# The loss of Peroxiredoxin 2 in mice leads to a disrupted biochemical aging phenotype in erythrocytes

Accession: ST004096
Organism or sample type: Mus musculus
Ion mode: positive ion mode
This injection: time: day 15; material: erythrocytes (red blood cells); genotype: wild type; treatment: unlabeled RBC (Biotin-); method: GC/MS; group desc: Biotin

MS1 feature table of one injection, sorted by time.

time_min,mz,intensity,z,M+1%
10.03,114.8,1.6e5,-,-
10.03,129.1,1.5e5,-,-
10.03,222.0,1.4e5,-,-
10.03,174.3,1.3e5,-,-
10.03,70.0,1.3e5,-,-
10.03,159.1,1.2e5,-,-
10.03,119.0,1.1e5,-,-
10.03,128.0,1.1e5,-,-
10.03,144.2,1.1e5,-,-
10.03,85.1,1.0e5,-,-
10.03,192.2,9.3e4,-,-
10.03,63.2,9.0e4,-,-
10.03,61.1,8.3e4,-,-
10.03,204.0,7.5e4,-,-
10.03,95.1,6.6e4,-,-
10.03,78.1,6.0e4,-,-
10.04,191.0,1.8e5,-,-
10.04,214.8,1.5e5,-,-
10.04,116.8,1.4e5,-,-
10.04,66.0,6.4e4,-,-
10.06,280.3,1.0e5,-,-
10.07,265.2,2.1e5,1,20
10.09,190.9,1.0e5,-,-
10.09,209.0,8.6e4,-,-
10.09,51.1,7.1e4,-,-
10.10,241.2,1.6e5,-,-
10.10,281.1,1.2e5,-,-
10.10,229.5,7.8e4,-,-
10.10,97.0,6.5e4,-,-
10.11,258.2,1.6e5,1,31
10.11,271.2,1.2e5,-,-
10.11,273.0,1.1e5,1,23
10.11,72.2,1.2e5,-,-
10.11,273.3,1.1e5,1,22
10.11,242.1,1.1e5,1,21
10.11,229.2,7.4e4,-,-
10.11,217.1,6.1e4,-,-
10.11,146.0,7.4e4,-,-
10.12,175.2,1.0e5,-,-
10.12,214.2,6.8e4,-,-
10.12,173.3,7.5e4,-,-
10.13,206.3,7.4e4,-,-
10.14,209.1,1.0e5,-,-
10.15,96.1,7.8e4,-,-
10.16,157.3,2.0e5,1,6
10.16,142.2,1.2e5,-,-
10.16,69.2,6.0e4,-,-
10.16,256.3,1.4e5,-,-
10.16,141.1,9.7e4,-,-
10.19,281.1,1.1e5,-,-
10.19,218.3,7.5e4,-,-
10.22,210.1,6.6e4,-,-
10.23,96.1,6.9e4,-,-
10.23,133.0,6.9e4,-,-
10.24,281.1,1.2e5,-,-
10.26,72.7,1.7e5,-,-
10.26,206.1,7.2e4,-,-
10.29,74.5,1.1e5,-,-
10.29,221.1,7.2e4,-,-
10.29,208.1,1.3e5,-,-
10.29,96.0,6.8e4,-,-
10.32,131.1,6.8e4,-,-
10.33,145.2,6.5e4,-,-
10.33,117.0,1.8e5,-,-
10.33,285.3,1.1e5,-,-
10.33,74.1,7.7e4,-,-
10.33,149.1,6.2e4,-,-
10.34,132.2,1.0e5,-,-
10.34,191.2,8.3e4,-,-
10.35,299.2,6.7e4,-,-
10.35,174.2,6.4e4,-,-
10.35,146.0,6.1e4,-,-
10.35,95.4,6.1e4,-,-
10.35,133.1,9.9e4,-,-
10.35,69.9,7.9e4,-,-
10.35,58.9,6.0e4,-,-
10.37,205.8,6.2e4,-,-
10.38,133.0,7.5e4,-,-
10.41,405.1,1.6e5,1,23
10.41,327.1,1.9e5,1,26
10.41,156.1,8.5e4,-,-
10.42,281.1,1.1e5,-,-
10.42,146.8,1.8e5,-,-
10.44,149.0,1.3e5,-,-
10.44,206.3,9.7e4,-,-
10.44,209.1,7.1e4,-,-
10.45,148.1,8.0e4,-,-
10.45,265.3,7.0e4,-,-
10.46,74.3,9.2e4,-,-
10.47,72.4,9.1e4,-,-
10.47,132.7,6.9e4,-,-
10.48,204.9,6.4e4,-,-
10.48,76.6,7.5e4,-,-
10.49,69.0,6.3e4,-,-
10.49,281.2,1.2e5,1,29
10.50,188.2,1.8e5,-,-
10.50,428.2,1.0e5,-,-
10.50,171.1,7.4e4,-,-
10.51,518.3,1.4e5,1,42
10.51,100.1,8.9e4,-,-
10.51,190.5,7.0e4,-,-
10.51,204.2,6.7e4,-,-
10.51,174.2,6.1e4,-,-
10.51,189.3,1.1e5,-,-
10.51,217.2,9.5e4,1,26
10.51,206.0,7.8e4,-,-
10.52,146.4,8.4e4,-,-
10.56,156.1,6.6e4,-,-
10.57,74.2,7.0e4,-,-
10.59,193.1,6.4e4,-,-
10.60,133.2,2.2e5,-,-
10.60,69.1,1.6e5,-,-
10.60,206.4,1.2e5,-,-
10.60,89.2,9.5e4,-,-
10.60,245.4,7.2e4,-,-
10.60,55.1,2.6e5,-,-
10.60,89.9,2.1e5,-,-
10.60,77.0,1.6e5,-,-
10.60,71.1,1.4e5,-,-
10.60,117.0,1.2e5,-,-
10.60,209.1,1.2e5,-,-
10.60,56.1,9.8e4,-,-
10.60,134.1,9.6e4,-,-
10.60,79.2,9.2e4,-,-
10.60,85.2,8.6e4,-,-
10.60,119.2,7.5e4,-,-
10.60,103.1,7.5e4,-,-
10.60,76.0,7.1e4,-,-
10.60,67.1,6.3e4,-,-
10.60,120.0,6.0e4,-,-
10.61,104.1,2.0e5,-,-
10.61,78.1,1.9e5,-,-
10.61,65.2,1.4e5,-,-
10.61,132.6,9.9e4,-,-
10.61,96.2,6.9e4,-,-
10.61,149.2,6.7e4,-,-
10.64,191.1,7.4e4,-,-
10.66,132.8,6.4e4,-,-
10.66,96.1,6.1e4,-,-
10.68,146.8,2.0e5,-,-
10.70,191.1,6.8e4,-,-
10.73,130.2,1.0e5,-,-
10.73,315.0,6.1e4,-,-
10.73,118.1,6.1e4,-,-
10.73,228.2,2.7e5,-,-
10.73,72.1,2.7e5,-,-
10.73,154.2,2.7e5,-,-
10.73,173.3,2.7e5,-,-
10.73,218.2,2.5e5,-,-
10.73,59.2,2.5e5,-,-
10.73,86.1,2.5e5,1,13
10.73,129.1,2.5e5,-,-
10.73,316.5,2.3e5,-,-
10.73,229.2,2.1e5,-,-
10.73,148.1,1.6e5,-,-
10.73,114.1,1.6e5,-,-
10.73,172.7,1.6e5,-,-
10.73,140.2,1.4e5,-,-
10.73,172.1,1.4e5,-,-
10.73,315.5,1.4e5,-,-
10.73,191.2,1.3e5,-,-
10.73,329.3,1.2e5,-,-
10.73,117.1,1.2e5,-,-
10.73,88.2,1.2e5,-,-
10.73,116.1,1.0e5,-,-
10.73,149.0,1.0e5,-,-
10.73,102.1,1.0e5,-,-
10.73,160.1,9.5e4,-,-
10.73,69.1,9.3e4,-,-
10.73,71.0,9.1e4,-,-
10.73,201.2,8.4e4,-,-
10.73,127.3,8.3e4,-,-
10.73,186.2,7.6e4,-,-
10.73,96.0,7.6e4,-,-
10.73,143.0,7.0e4,-,-
10.73,177.2,6.9e4,-,-
10.73,82.1,6.4e4,-,-
10.73,103.1,6.4e4,-,-
10.73,76.0,6.2e4,-,-
10.73,330.2,6.0e4,1,36
10.73,146.2,2.7e5,-,-
10.73,200.1,2.7e5,-,-
10.73,133.0,2.4e5,1,14
10.73,115.1,2.0e5,-,-
10.73,202.2,1.8e5,-,-
10.73,206.4,1.5e5,-,-
10.73,214.2,1.4e5,-,-
10.73,131.1,1.4e5,-,-
10.73,171.6,1.3e5,-,-
10.73,215.2,1.2e5,-,-
10.73,55.1,1.1e5,-,-
10.73,111.9,9.1e4,-,-
10.73,142.0,8.9e4,-,-
10.73,216.3,8.8e4,-,-
10.73,145.2,8.6e4,-,-
10.73,219.2,8.4e4,-,-
10.73,126.9,7.1e4,-,-
10.73,97.0,6.6e4,-,-
10.73,98.0,6.2e4,-,-
10.73,434.2,6.2e4,-,-
